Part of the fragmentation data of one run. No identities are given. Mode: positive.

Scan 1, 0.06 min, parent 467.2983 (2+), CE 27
mz,intensity
133.085,100
89.059,82
177.111,51
173.497,44
155.098,33
221.137,24
101.282,17
330.951,16
138.858,16
791.544,15
623.588,15
729.406,15
146.093,14
142.295,14
237.495,13
136.264,13
246.137,13

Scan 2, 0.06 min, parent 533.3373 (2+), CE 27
mz,intensity
89.059,100
133.085,85
102.067,50
173.496,49
173.505,38
177.111,27
281.975,24
218.475,20
76.630,20
182.034,19
334.024,19
81.995,19
494.060,19
1044.439,19
635.430,18
338.375,18
126.643,18
320.992,18
352.143,18
154.207,18
149.353,17
146.437,17

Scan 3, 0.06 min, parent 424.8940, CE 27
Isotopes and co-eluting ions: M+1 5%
mz,intensity
220.933,100
90.976,60
288.920,28
238.251,7
121.108,6
80.953,6

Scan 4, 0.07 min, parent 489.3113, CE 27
mz,intensity
89.059,100
133.085,84
216.921,79
158.963,65
226.950,58
148.845,33
80.947,32
148.835,32
177.111,29
207.100,28
90.976,27
124.080,24
148.856,23
148.827,18
264.291,15
259.963,14
378.728,14
156.017,14
148.865,14
107.134,14
85.894,13

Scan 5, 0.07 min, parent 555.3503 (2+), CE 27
mz,intensity
89.059,100
133.085,98
173.505,60
173.495,57
177.111,39
734.833,26
199.124,25
510.489,23
572.128,22
772.011,22
422.430,22
976.177,22
109.567,22
288.921,22
278.026,21
88.876,21
124.047,21
182.325,21
296.890,21
209.179,21
142.639,20
334.594,20

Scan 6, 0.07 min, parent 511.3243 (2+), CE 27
mz,intensity
89.059,100
133.085,96
173.497,69
177.111,47
155.098,29
221.137,26
133.090,22
124.079,21
646.694,21
210.098,20
185.006,19
120.730,18
108.594,18
205.950,18
280.405,17
152.814,17
90.269,17
292.844,17
153.722,17
99.356,17
272.240,16
246.099,16

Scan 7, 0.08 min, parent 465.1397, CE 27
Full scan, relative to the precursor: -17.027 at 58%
mz,intensity
362.024,100
361.024,37
432.085,22
360.027,16
344.013,15
328.832,13
91.057,13
149.044,12
135.002,9
343.014,7
151.041,6
344.991,5
287.229,5
166.914,5

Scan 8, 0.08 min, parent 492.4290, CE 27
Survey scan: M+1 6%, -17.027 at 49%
mz,intensity
208.104,100
207.100,72
209.106,44
288.921,32
220.933,31
475.403,16
433.393,14
421.147,7
235.254,7
229.037,7
223.268,7
324.786,6
184.095,6
209.884,6

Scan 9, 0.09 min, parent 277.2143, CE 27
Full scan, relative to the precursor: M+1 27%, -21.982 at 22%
mz,intensity
131.128,100
160.866,98
204.172,97
145.820,93
117.933,90

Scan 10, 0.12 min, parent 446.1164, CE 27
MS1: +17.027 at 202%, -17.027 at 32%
mz,intensity
360.026,100
359.026,36
91.057,24
167.054,17
342.018,14
149.044,9
325.985,9
92.057,7
225.042,6
360.050,5
406.072,4
341.015,4
406.108,4
283.925,3
129.043,3
118.866,3

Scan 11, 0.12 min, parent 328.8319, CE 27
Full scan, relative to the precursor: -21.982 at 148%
mz,intensity
226.884,100
328.831,21
98.984,19
297.350,15

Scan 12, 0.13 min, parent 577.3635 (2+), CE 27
mz,intensity
89.059,100
173.497,97
133.085,79
177.111,37
173.506,32
102.067,29
1064.024,25
1146.364,25
406.211,25
341.649,24
261.233,24
500.542,24
282.114,23
375.005,23
1050.218,23
111.379,22
194.266,22
245.896,22
1145.020,22
132.441,22
129.695,21
76.877,20

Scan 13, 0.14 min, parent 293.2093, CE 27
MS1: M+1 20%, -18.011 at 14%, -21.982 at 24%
mz,intensity
293.209,100
101.059,12
149.022,8
164.920,6
123.079,5
264.037,3
157.824,3
114.850,3
89.984,3

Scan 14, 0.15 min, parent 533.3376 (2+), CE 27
mz,intensity
133.085,100
173.502,96
89.059,93
177.111,46
199.124,23
396.820,22
221.137,20
102.067,19
702.563,19
541.303,19
156.614,19
85.730,18
688.242,18
229.610,18
328.832,18
95.244,18
94.301,17
124.080,17
155.098,17
408.847,17
388.031,17
82.562,16

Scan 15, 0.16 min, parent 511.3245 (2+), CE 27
mz,intensity
133.085,100
173.499,100
89.059,89
177.112,60
155.098,35
221.137,21
102.067,20
968.036,18
405.593,17
129.789,16
196.083,16
158.408,16
283.566,16
133.467,15
79.670,15
146.079,15
132.963,15
89.799,14
220.580,14
418.363,14
81.717,12

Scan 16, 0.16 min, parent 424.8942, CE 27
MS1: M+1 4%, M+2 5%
mz,intensity
220.933,100
90.976,45
288.921,17
406.398,6
189.219,6
394.789,6
271.763,6
389.083,6
87.104,5
117.960,5
134.996,5
144.022,5

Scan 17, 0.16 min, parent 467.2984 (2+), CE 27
mz,intensity
89.059,100
133.085,91
177.111,50
173.498,38
102.067,23
364.024,20
107.482,17
401.385,17
852.071,16
84.770,16
211.513,14
91.465,14
904.034,14
91.468,14
107.980,13
88.515,13
91.098,12

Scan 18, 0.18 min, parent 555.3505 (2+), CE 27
mz,intensity
173.497,100
133.085,86
89.059,67
102.067,33
906.756,17
288.920,17
177.111,16
350.888,16
104.791,15
287.628,14
118.818,14
264.886,14
807.982,14
473.714,13
249.406,13
137.791,13
95.761,13
171.926,12

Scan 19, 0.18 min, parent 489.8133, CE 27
mz,intensity
207.100,100
473.396,7
431.386,5
165.090,5
89.059,4
133.085,3
111.116,3
97.101,3
149.095,2

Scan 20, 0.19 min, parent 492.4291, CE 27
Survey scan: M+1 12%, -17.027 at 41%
mz,intensity
208.104,100
207.100,85
209.106,52
288.919,43
220.933,34
475.403,19
433.392,14
166.093,11
405.799,11
88.952,9
185.870,8
306.780,8
122.993,7

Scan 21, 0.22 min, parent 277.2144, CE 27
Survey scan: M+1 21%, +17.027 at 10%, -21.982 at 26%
mz,intensity
148.841,100
148.851,51
148.822,49
148.861,46
148.831,44
148.812,41
148.871,35

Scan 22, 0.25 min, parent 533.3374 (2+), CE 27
mz,intensity
89.059,100
173.500,99
133.085,85
177.111,39
396.817,25
405.881,21
102.067,21
233.666,18
954.142,17
126.170,17
127.150,16
89.001,15
115.497,15
87.044,15

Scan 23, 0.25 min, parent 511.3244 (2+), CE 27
mz,intensity
133.085,100
89.059,98
173.504,52
177.111,32
651.186,17
102.067,17
163.461,15
271.576,15
248.868,15
363.840,14
101.530,13
128.141,13
361.036,13
149.785,12
78.833,12
88.578,12
146.815,12
82.517,12
75.565,11

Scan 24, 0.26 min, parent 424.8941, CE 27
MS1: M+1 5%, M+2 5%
mz,intensity
220.933,100
90.976,57
288.920,19
376.131,6
406.913,6
203.925,5
103.060,5
135.072,5

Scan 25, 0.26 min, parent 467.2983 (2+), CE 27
mz,intensity
89.059,100
133.085,89
148.846,42
177.111,38
173.504,27
148.835,25
148.855,23
149.147,18
314.413,17
417.979,16
430.437,16
153.968,16
175.096,15
337.135,15
148.825,15
207.209,14
91.674,14
103.901,14
605.661,14
100.996,13
148.865,13
118.228,12

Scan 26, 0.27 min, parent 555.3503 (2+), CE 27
mz,intensity
173.503,100
133.085,59
89.059,59
177.111,28
173.494,22
1067.731,19
199.123,16
776.089,15
91.892,15
448.648,15
79.577,14
400.461,14
103.916,14
595.621,14
253.636,13
209.757,13
80.906,13
404.522,13
314.015,13
221.137,13
649.432,12
81.244,12

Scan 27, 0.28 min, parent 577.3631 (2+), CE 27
mz,intensity
173.503,100
133.085,73
89.059,60
173.494,42
177.111,34
1097.986,27
418.223,25
275.794,24
406.178,24
80.478,24
723.435,23
97.764,23
532.483,23
365.345,22
183.377,22
213.524,22
209.983,21
1104.330,21
253.534,21
183.176,21
330.451,21
128.757,20

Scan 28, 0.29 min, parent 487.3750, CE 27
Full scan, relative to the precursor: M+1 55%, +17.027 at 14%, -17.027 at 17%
mz,intensity
487.376,100
221.079,93
445.366,36
179.069,17
404.984,12
232.796,12
148.018,12
76.956,11

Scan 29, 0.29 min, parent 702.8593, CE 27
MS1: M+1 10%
mz,intensity
226.950,100
362.925,19
444.237,14
177.110,14
406.971,13
384.356,13
358.408,12
105.083,10

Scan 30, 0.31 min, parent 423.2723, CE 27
mz,intensity
89.059,100
133.085,82
148.841,67
148.851,50
148.831,41
90.976,38
177.111,33
148.860,26
318.970,26
158.963,25
303.720,24
127.993,23
133.874,22
82.944,22

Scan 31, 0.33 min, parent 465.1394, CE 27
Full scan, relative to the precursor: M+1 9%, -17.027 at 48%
mz,intensity
362.023,100
361.023,53
360.027,29
432.085,25
328.832,13
344.014,13
91.057,10
384.192,10
410.173,9
151.041,8
190.831,7
78.007,7
176.197,7
169.052,7
154.970,6

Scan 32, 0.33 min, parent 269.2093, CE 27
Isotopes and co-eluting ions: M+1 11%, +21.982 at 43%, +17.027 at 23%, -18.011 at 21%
mz,intensity
81.069,100
95.085,96
121.100,90
251.199,65
109.101,47
133.101,46
83.085,40
135.116,40
253.176,37

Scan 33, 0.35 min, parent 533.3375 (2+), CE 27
mz,intensity
89.059,100
133.085,89
177.111,50
396.819,42
173.497,38
221.137,27
981.909,25
112.681,24
682.761,23
140.442,23
204.706,22
316.745,21
267.245,21
80.054,21
417.832,20
256.142,20
389.050,20
245.415,20
75.216,20
226.800,20
238.919,19
174.923,19

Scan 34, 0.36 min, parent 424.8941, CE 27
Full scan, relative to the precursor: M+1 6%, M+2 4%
mz,intensity
220.933,100
90.976,59
288.920,26
166.829,5
144.187,5
167.917,5

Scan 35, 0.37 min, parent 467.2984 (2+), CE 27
mz,intensity
89.059,100
173.501,100
133.085,91
177.111,43
405.688,22
155.098,18
236.599,18
560.430,17
238.416,17
109.877,17
186.657,17
400.353,16
199.125,16
557.878,16
798.198,15
142.530,14
239.709,14
147.643,14
544.228,13
107.470,13
120.123,13

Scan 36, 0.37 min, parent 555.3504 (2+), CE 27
mz,intensity
89.059,100
133.085,82
173.498,60
221.137,31
350.891,30
177.111,28
262.600,23
875.058,20
408.190,20
607.927,20
93.455,20
87.043,20
122.981,20
273.539,19
442.356,19
135.610,18
244.978,18
154.795,18
327.518,18
84.823,17
80.380,16

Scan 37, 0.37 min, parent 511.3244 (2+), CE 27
mz,intensity
133.085,100
89.059,87
148.839,30
148.849,28
148.858,27
177.111,24
173.504,24
173.496,20
148.828,19
148.820,16
147.160,16
118.940,16
166.440,16
178.115,15
104.606,15
600.662,15
285.567,15
99.669,14
148.887,14
81.564,14
229.657,14
435.441,13

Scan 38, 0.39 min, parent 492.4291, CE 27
mz,intensity
208.104,100
207.100,65
288.920,41
209.106,39
220.933,25
475.403,12
433.392,12
405.403,9
405.265,9
162.045,8
483.846,8
106.944,7
197.900,7
116.929,7
82.000,6
129.918,6

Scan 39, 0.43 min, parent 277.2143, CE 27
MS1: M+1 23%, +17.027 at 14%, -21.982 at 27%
mz,intensity
148.845,100
148.855,63
148.836,54
112.137,39
270.922,36
79.054,36
118.877,36
264.152,34
148.825,32

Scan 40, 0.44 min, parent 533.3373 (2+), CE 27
mz,intensity
89.059,100
133.085,83
173.500,64
177.111,35
396.818,30
999.663,21
221.136,19
256.533,17
845.380,16
988.353,15
241.617,15
601.049,15
96.546,15
292.366,15
162.468,14
114.684,14
86.158,13

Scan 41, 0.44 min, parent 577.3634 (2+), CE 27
mz,intensity
133.085,100
89.059,72
148.847,53
177.111,51
148.837,45
173.496,44
173.505,42
194.593,33
692.759,30
79.269,29
148.856,29
161.813,28
148.826,28
184.592,28
90.902,28
228.020,27
186.201,27
484.887,27
203.892,26
817.483,26
103.078,25
107.612,24

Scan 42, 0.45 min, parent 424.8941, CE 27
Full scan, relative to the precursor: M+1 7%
mz,intensity
220.933,100
90.976,53
288.920,31
302.972,5
323.149,5
181.153,5
297.967,5
103.993,5
178.856,4
96.009,4

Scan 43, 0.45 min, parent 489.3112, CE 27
mz,intensity
89.059,100
133.085,88
216.921,63
226.950,61
158.963,43
177.111,31
80.947,28
90.976,28
384.967,16
276.253,16
195.938,16
406.458,15
342.125,15
131.144,14
347.090,14

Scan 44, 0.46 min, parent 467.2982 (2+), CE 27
mz,intensity
89.059,100
133.085,96
173.505,32
173.496,32
177.111,24
102.067,17
80.054,16
408.284,16
262.921,15
270.412,15
92.699,15
79.108,14
505.142,14
221.137,14
407.536,13
96.723,12

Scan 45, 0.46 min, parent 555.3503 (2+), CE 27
mz,intensity
133.085,100
89.059,66
177.111,40
173.497,32
408.262,23
309.056,20
1073.603,19
578.828,19
350.888,18
408.225,17
379.401,17
148.393,17
133.282,17
212.195,17
336.857,16
271.112,16
168.508,16
139.902,16
273.221,16
147.300,15
163.474,15
178.882,15

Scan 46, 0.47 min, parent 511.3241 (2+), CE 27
mz,intensity
89.059,100
133.085,93
173.500,62
177.111,49
102.067,25
829.521,17
138.053,17
610.307,16
267.879,14
247.707,13
133.062,13
329.624,13
147.032,12
134.576,12
116.131,12
82.002,11
146.795,11
96.096,10

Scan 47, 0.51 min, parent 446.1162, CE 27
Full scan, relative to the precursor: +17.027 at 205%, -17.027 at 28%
mz,intensity
360.026,100
359.026,32
91.057,29
342.015,18
149.044,17
167.054,17
325.984,11
343.995,6
89.059,6
86.048,5
178.124,4
341.016,4
79.028,4
92.056,4
121.065,4
133.085,4
169.848,4
166.201,4
144.031,3
104.873,3

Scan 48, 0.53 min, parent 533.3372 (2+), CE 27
mz,intensity
133.085,100
89.059,74
173.500,59
177.111,50
221.137,33
408.390,20
86.325,19
148.708,19
478.645,18
120.712,18
155.099,17
746.424,17
408.430,17
196.951,17
178.590,16

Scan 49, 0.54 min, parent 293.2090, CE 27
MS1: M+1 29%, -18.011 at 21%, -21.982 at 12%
mz,intensity
293.209,100
101.059,6
149.022,6
84.080,6
123.116,5
81.069,4
93.069,4
124.086,4
202.106,4
95.085,4
102.090,4
105.069,3
201.122,3
142.075,3
130.024,3

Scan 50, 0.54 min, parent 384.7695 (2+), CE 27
mz,intensity
102.091,100
585.371,44
384.770,35
123.116,22
367.194,18
284.183,13
133.085,12
173.079,12
202.106,11
89.059,9
287.141,9
234.175,9
111.043,7
286.138,6
162.997,6
302.194,6
217.105,6
173.499,6
87.043,6
334.727,6
116.070,5
99.043,5

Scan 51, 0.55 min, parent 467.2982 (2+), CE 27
mz,intensity
133.085,100
89.059,79
173.499,65
177.111,51
102.067,25
116.070,21
672.260,15
155.097,14
120.080,14
519.755,14
521.741,13
196.270,13
765.482,13
364.027,12
294.663,12
80.198,12
115.752,12
164.300,12
80.054,12
104.306,12
232.453,11
223.263,11

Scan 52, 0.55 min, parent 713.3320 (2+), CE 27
mz,intensity
713.330,100
173.496,21
173.505,21
300.153,6
510.276,5
331.160,5
548.859,5
286.138,5
608.349,5
1195.860,5
405.008,5
1212.833,4
106.993,4
103.051,4
145.696,4
123.416,4
110.229,4
91.725,4
405.084,4
281.494,4
438.146,4
312.357,4

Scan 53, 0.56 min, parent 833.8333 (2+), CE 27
mz,intensity
173.503,100
173.494,33
383.191,25
607.310,23
406.393,22
497.537,19
287.116,18
262.942,18
425.871,18
442.734,17
406.357,17
187.375,17
332.384,17
196.133,17
75.789,16
236.890,16
141.360,16
187.833,15
92.219,14

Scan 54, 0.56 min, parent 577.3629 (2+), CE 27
mz,intensity
173.501,100
389.179,70
361.183,68
189.086,53
133.085,39
221.024,38
89.059,34
318.143,20
177.111,19
162.996,17
356.199,15
160.992,14
242.112,13
732.640,13
302.962,12
404.929,11
85.701,11
1013.122,11
102.066,11
729.171,10
1089.994,10
93.992,9

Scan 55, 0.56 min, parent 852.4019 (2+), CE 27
mz,intensity
173.498,100
244.129,44
409.174,41
538.890,39
368.959,39
557.396,37
335.480,37
886.892,37
856.655,36
80.559,35
523.810,35
511.247,34
719.234,32
386.761,32
473.245,32
200.121,32
512.249,31
765.821,31
192.866,31
127.767,30
816.606,30
149.396,30

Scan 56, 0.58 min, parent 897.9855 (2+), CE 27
mz,intensity
173.499,100
1696.583,16
601.511,15
585.493,15
405.798,15
453.532,14
1655.024,14
87.641,14
423.442,14
103.964,14
1066.634,13
1236.528,13
1201.983,13
151.349,12
82.713,12
100.806,12
422.047,12
98.021,12
386.280,11
95.934,11
75.752,11
143.045,11

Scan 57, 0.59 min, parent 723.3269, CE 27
mz,intensity
553.258,100
422.200,86
509.305,76
396.222,47
438.267,46
481.309,41
365.180,40
325.185,38
456.206,30
286.138,29
410.274,28
723.328,27
215.137,27
189.086,27
393.247,25
464.284,24
171.075,24
297.190,24
337.186,23
339.237,19
169.133,17
394.206,16

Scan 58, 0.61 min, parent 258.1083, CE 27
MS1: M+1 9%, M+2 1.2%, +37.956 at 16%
mz,intensity
104.107,100
124.999,15
184.072,12
86.096,8
258.108,3

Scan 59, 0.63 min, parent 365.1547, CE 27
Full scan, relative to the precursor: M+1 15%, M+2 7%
mz,intensity
365.155,100
365.209,1
365.101,1
365.112,1

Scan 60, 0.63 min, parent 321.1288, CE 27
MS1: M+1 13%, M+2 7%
mz,intensity
321.129,100
204.122,2

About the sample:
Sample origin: Helicoverpa armigera
Mass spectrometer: Thermo Fusion Tribrid Orbitrap
Study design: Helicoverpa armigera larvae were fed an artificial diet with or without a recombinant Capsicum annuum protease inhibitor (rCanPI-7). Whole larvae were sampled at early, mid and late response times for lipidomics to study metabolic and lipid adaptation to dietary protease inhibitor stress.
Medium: artificial diet
Treatment: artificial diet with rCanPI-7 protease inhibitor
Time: mid response (12-24 h)
Method: positive mode
Material: whole larvae
Data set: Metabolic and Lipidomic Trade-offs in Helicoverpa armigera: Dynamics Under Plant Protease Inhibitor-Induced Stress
